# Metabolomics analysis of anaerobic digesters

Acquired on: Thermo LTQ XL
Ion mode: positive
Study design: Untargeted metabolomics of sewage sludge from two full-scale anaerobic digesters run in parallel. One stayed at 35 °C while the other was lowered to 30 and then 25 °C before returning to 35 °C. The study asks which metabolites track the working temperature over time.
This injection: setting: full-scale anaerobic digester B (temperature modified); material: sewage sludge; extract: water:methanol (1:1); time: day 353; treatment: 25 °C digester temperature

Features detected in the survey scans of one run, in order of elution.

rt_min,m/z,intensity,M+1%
0.11,111.066,1.0e4,-
0.13,268.097,1.0e4,-
0.21,60.044,3.2e5,-
0.21,286.122,9.9e3,-
0.22,164.110,1.4e5,-
0.25,96.922,7.4e3,-
0.27,64.015,3.3e5,-
0.27,111.066,9.4e3,-
0.27,118.086,8.8e3,-
0.29,286.107,1.1e4,-
0.29,81.044,7.4e3,-
0.30,59.060,2.2e5,-
0.30,112.896,7.8e3,-
0.33,60.044,3.4e5,-
0.33,172.133,7.1e3,-
0.35,83.060,2.1e4,-
0.37,260.933,4.7e4,-
0.37,277.960,1.9e4,-
0.38,336.310,9.5e3,-
0.41,330.209,2.0e5,13
0.41,344.225,1.9e5,12
0.41,268.103,1.3e5,8
0.41,358.241,5.1e4,20
0.41,389.094,7.2e3,-
0.43,60.044,3.6e5,2
0.43,316.194,3.5e4,18
0.43,365.154,1.4e4,-
0.43,180.976,1.3e4,-
0.43,424.363,1.2e4,-
0.43,351.139,1.1e4,-
0.46,138.973,1.4e4,-
0.48,262.929,9.3e3,-
0.49,88.075,3.8e5,-
0.52,164.110,1.3e5,-
0.54,427.378,1.0e5,25
0.54,182.948,3.0e4,-
0.54,198.922,1.0e4,-
0.54,206.024,1.0e4,-
0.54,444.405,9.7e3,-
0.59,228.961,2.5e4,-
0.59,270.279,2.1e4,-
0.59,133.027,1.7e4,-
0.59,277.128,1.2e4,-
0.59,254.154,9.3e3,-
0.60,59.060,2.1e5,-
0.60,333.300,6.0e4,16
0.60,372.274,3.8e4,17
0.60,267.172,1.3e4,-
0.60,347.316,1.1e4,-
0.60,306.300,1.1e4,-
0.60,361.331,1.1e4,-
0.60,289.273,1.1e4,-
0.60,393.286,7.5e3,-
0.62,88.075,3.5e5,2
0.62,245.988,2.1e4,-
0.62,391.341,1.4e4,-
0.62,466.409,1.1e4,-
0.62,378.358,7.6e3,-
0.63,350.326,5.0e4,22
0.63,308.170,3.5e4,-
0.63,319.284,2.8e4,-
0.63,364.342,2.5e4,20
0.63,291.143,1.5e4,-
0.63,275.258,1.2e4,-
0.63,391.342,1.1e4,-
0.63,227.128,9.9e3,-
0.63,360.982,9.4e3,-
0.63,149.023,8.4e3,-
0.65,336.311,4.3e4,18
0.65,124.087,9.1e3,-
0.67,432.238,2.4e5,17
0.67,415.211,1.9e5,16
0.67,101.071,1.9e4,-
0.67,502.278,1.9e4,-
0.67,453.166,1.8e4,-
0.67,473.264,1.8e4,-
0.67,228.232,1.1e4,-
0.67,249.206,8.7e3,-
0.68,425.135,5.0e4,-
0.68,357.311,3.4e4,-
0.68,445.233,3.3e4,23
0.68,474.247,3.0e4,-
0.68,394.352,2.5e4,31
0.68,235.154,1.3e4,-
0.68,369.169,9.7e3,-
0.68,281.101,9.5e3,-
0.68,118.086,8.8e3,-
0.68,265.107,7.6e3,-
0.70,408.368,2.2e4,-
0.70,363.310,2.0e4,-
0.70,377.326,1.9e4,-
0.70,216.159,1.4e4,-
0.70,276.180,9.2e3,-
0.70,264.180,8.8e3,-
0.71,258.242,2.2e5,11
0.71,228.195,1.5e5,9
0.71,380.337,3.4e4,-
0.71,488.336,8.1e3,-
0.73,458.347,4.6e4,20
0.73,214.180,2.8e4,-
0.73,81.988,2.2e4,-
0.73,570.545,1.2e4,-
0.73,221.174,8.6e3,-
0.74,207.159,9.8e4,-
0.74,243.170,5.0e4,-
0.74,224.185,2.5e4,-
0.74,179.972,1.6e4,-
0.74,274.037,1.2e4,-
0.74,287.057,1.2e4,-
0.74,510.435,1.2e4,-
0.74,298.274,8.2e3,-
0.74,162.946,8.0e3,-
0.76,88.075,3.6e5,-
0.76,438.379,3.8e4,25
0.76,249.169,3.2e4,-
0.76,191.127,3.1e4,-
0.76,231.159,3.0e4,-
0.76,244.227,2.5e4,-
0.76,452.394,2.2e4,26
0.76,115.075,1.9e4,-
0.76,208.154,1.9e4,-
0.76,266.196,9.4e3,-
0.76,200.164,8.8e3,-
0.76,271.151,8.4e3,-
0.76,283.026,7.9e3,-
0.77,159.043,1.1e5,-
0.77,144.982,8.3e4,-
0.77,142.016,6.6e4,-
0.77,424.363,4.8e4,24
0.77,324.238,3.5e4,-
0.77,382.280,2.8e4,19
0.77,146.980,2.7e4,-
0.77,212.164,9.0e3,-
0.77,200.902,8.2e3,-
0.77,300.053,8.0e3,-
0.77,227.164,7.8e3,-
0.79,288.253,1.4e5,-
0.79,482.404,6.2e4,21
0.79,502.372,3.5e4,-
0.79,286.237,3.4e4,-
0.79,440.322,2.5e4,-
0.79,498.362,2.0e4,-
0.79,614.447,1.6e4,-
0.79,556.405,1.3e4,-
0.81,193.143,2.0e5,-
0.81,309.227,1.3e5,-
0.81,500.378,9.6e4,-
0.81,526.430,7.8e4,-
0.81,287.117,7.7e4,8
0.81,297.242,7.3e4,-
0.81,512.414,6.8e4,-
0.81,616.462,6.6e4,-
0.81,273.167,6.1e4,-
0.81,556.440,6.0e4,-
0.81,367.269,3.5e4,-
0.81,468.390,3.5e4,-
0.81,540.446,3.4e4,-
0.81,114.091,3.1e4,-
0.81,496.420,2.6e4,-
0.81,325.238,2.5e4,-
0.81,546.400,2.1e4,-
0.81,316.284,2.0e4,-
0.81,286.108,7.7e3,-
0.82,284.221,5.7e4,-
0.82,244.190,5.4e4,-
0.82,114.091,3.8e4,-
0.82,223.154,3.4e4,-
0.82,400.290,3.3e4,-
0.82,331.209,2.7e4,-
0.82,458.331,2.5e4,-
0.82,165.111,2.3e4,-
0.82,389.250,2.1e4,-
0.82,347.204,2.1e4,-
0.82,308.095,1.9e4,-
0.82,268.097,1.9e4,-
0.82,289.162,1.8e4,-
0.82,226.180,1.5e4,-
0.82,286.119,1.4e4,-
0.82,242.175,1.1e4,-
0.82,301.216,1.0e4,-
0.82,66.149,9.2e3,-
0.83,258.242,2.0e5,-
0.83,302.268,1.1e4,-
0.85,406.202,3.1e5,22
0.85,304.299,3.6e4,-
0.85,101.071,3.5e4,-
0.85,181.028,1.1e4,-
0.88,123.091,1.3e5,-
0.88,316.211,1.1e4,-
0.88,164.106,7.2e3,-
0.90,165.109,2.6e4,-
0.90,358.368,2.5e4,-
0.90,356.352,1.7e4,-
0.90,166.106,1.4e4,-
0.90,300.201,9.2e3,-
0.91,130.158,3.7e4,-
0.91,124.086,3.3e4,-
0.91,334.295,1.5e4,-
0.93,330.336,2.4e4,-
0.93,118.086,2.1e4,-
